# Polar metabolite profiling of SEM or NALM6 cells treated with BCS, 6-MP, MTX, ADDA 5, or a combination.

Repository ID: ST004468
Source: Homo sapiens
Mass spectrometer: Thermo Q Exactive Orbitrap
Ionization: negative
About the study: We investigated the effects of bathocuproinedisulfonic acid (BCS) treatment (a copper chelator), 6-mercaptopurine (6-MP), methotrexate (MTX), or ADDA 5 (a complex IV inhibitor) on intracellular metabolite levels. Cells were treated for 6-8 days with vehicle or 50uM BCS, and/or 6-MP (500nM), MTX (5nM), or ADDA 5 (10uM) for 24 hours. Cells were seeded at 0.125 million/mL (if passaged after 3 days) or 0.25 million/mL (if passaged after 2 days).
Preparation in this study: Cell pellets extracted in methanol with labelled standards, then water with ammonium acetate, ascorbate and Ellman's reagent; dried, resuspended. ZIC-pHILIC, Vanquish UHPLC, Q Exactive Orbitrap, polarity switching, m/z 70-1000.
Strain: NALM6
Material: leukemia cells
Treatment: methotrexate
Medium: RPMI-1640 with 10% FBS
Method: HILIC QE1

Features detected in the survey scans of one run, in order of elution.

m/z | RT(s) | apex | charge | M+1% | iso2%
100.986 | 14 | 7.2e5 | - | - | -
213.982 | 36 | 4.1e6 | 1 | 8 | -
198.990 | 36 | 2.1e6 | 1 | 9 | 6
115.004 | 36 | 1.2e6 | - | - | -
199.983 | 36 | 1.1e6 | 1 | 11 | -
197.003 | 36 | 8.6e5 | - | - | -
167.989 | 36 | 3.2e5 | - | - | -
135.945 | 38 | 3.5e5 | - | - | -
106.996 | 39 | 1.4e6 | - | - | -
99.020 | 39 | 7.1e5 | - | - | -
74.025 | 39 | 6.8e5 | - | - | -
96.009 | 39 | 6.0e5 | - | - | -
113.036 | 39 | 5.7e5 | - | - | -
114.020 | 39 | 5.3e5 | - | - | -
112.004 | 39 | 3.7e5 | - | - | -
100.004 | 39 | 3.5e5 | - | - | -
185.987 | 41 | 3.3e5 | - | - | -
103.004 | 42 | 1.0e6 | - | - | -
73.017 | 45 | 3.0e6 | 1 | 2 | -
98.025 | 45 | 1.0e6 | - | - | -
138.031 | 47 | 3.9e5 | - | - | -
122.036 | 48 | 1.2e6 | - | - | -
125.036 | 48 | 8.5e5 | - | - | -
111.020 | 48 | 8.5e5 | - | - | -
107.025 | 48 | 6.9e5 | - | - | -
95.025 | 48 | 5.7e5 | - | - | -
108.020 | 48 | 5.4e5 | - | - | -
123.020 | 48 | 5.4e5 | - | - | -
164.047 | 48 | 5.2e5 | - | - | -
119.025 | 48 | 4.7e5 | - | - | -
152.047 | 48 | 4.5e5 | - | - | -
150.031 | 48 | 4.5e5 | - | - | -
151.051 | 48 | 3.4e5 | - | - | -
135.020 | 48 | 3.4e5 | - | - | -
166.062 | 48 | 3.3e5 | - | - | -
105.019 | 54 | 2.6e6 | 1 | 4 | -
85.004 | 57 | 1.6e6 | - | - | -
93.010 | 57 | 3.9e5 | - | - | -
123.009 | 59 | 6.1e5 | - | - | -
169.008 | 59 | 4.2e5 | - | - | -
116.026 | 59 | 3.7e5 | - | - | -
154.981 | 60 | 3.6e5 | - | - | -
92.026 | 62 | 6.4e5 | - | - | -
139.051 | 62 | 4.3e5 | - | - | -
121.041 | 65 | 7.3e5 | - | - | -
115.004 | 70 | 9.5e5 | - | - | -
133.041 | 70 | 4.0e5 | - | - | -
161.047 | 70 | 3.4e5 | - | - | -
187.063 | 70 | 3.3e5 | - | - | -
245.972 | 71 | 5.9e5 | - | - | -
83.025 | 75 | 2.9e6 | 1 | 3 | -
148.052 | 75 | 1.1e6 | - | - | -
91.030 | 75 | 9.9e5 | - | - | -
86.025 | 75 | 6.6e5 | - | - | -
175.063 | 75 | 4.7e5 | - | - | -
82.030 | 75 | 4.4e5 | - | - | -
149.047 | 75 | 3.9e5 | - | - | -
97.041 | 75 | 3.8e5 | - | - | -
146.036 | 75 | 3.4e5 | - | - | -
109.041 | 88 | 3.1e6 | - | - | -
130.041 | 88 | 6.6e5 | - | - | -
123.057 | 88 | 5.8e5 | - | - | -
105.046 | 88 | 5.8e5 | - | - | -
110.036 | 88 | 5.3e5 | - | - | -
121.052 | 88 | 4.4e5 | - | - | -
160.052 | 88 | 3.8e5 | - | - | -
159.068 | 88 | 3.5e5 | - | - | -
134.036 | 89 | 9.8e5 | - | - | -
132.057 | 89 | 9.3e5 | - | - | -
136.052 | 89 | 9.3e5 | 1 | 7 | -
120.057 | 89 | 7.4e5 | - | - | -
163.063 | 89 | 7.0e5 | - | - | -
124.052 | 89 | 6.9e5 | - | - | -
145.052 | 89 | 5.8e5 | - | - | -
118.041 | 89 | 4.4e5 | - | - | -
133.052 | 89 | 4.2e5 | - | - | -
131.037 | 89 | 4.2e5 | - | - | -
150.067 | 89 | 4.1e5 | - | - | -
157.052 | 89 | 3.9e5 | - | - | -
162.067 | 89 | 3.9e5 | - | - | -
107.036 | 91 | 9.1e5 | - | - | -
171.068 | 91 | 4.6e5 | - | - | -
162.960 | 101 | 4.4e5 | - | - | -
204.914 | 101 | 3.2e5 | - | - | -
100.986 | 102 | 8.6e5 | - | - | -
95.980 | 102 | 7.3e5 | - | - | -
96.978 | 102 | 4.9e5 | - | - | -
122.968 | 102 | 4.4e5 | - | - | -
166.054 | 104 | 8.1e5 | - | - | -
819.520 | 107 | 1.3e6 | 1 | 50 | -
773.535 | 107 | 1.1e6 | 1 | 77 | -
473.283 | 107 | 7.3e5 | - | - | -
745.505 | 107 | 5.7e5 | - | - | -
821.534 | 107 | 5.5e5 | 1 | 43 | -
865.505 | 107 | 4.6e5 | 1 | 62 | -
758.499 | 107 | 3.9e5 | - | - | -
771.521 | 107 | 3.3e5 | - | - | -
484.306 | 108 | 5.0e6 | 1 | 28 | 4
534.303 | 108 | 1.7e6 | 1 | 32 | -
456.275 | 108 | 5.9e5 | - | - | -
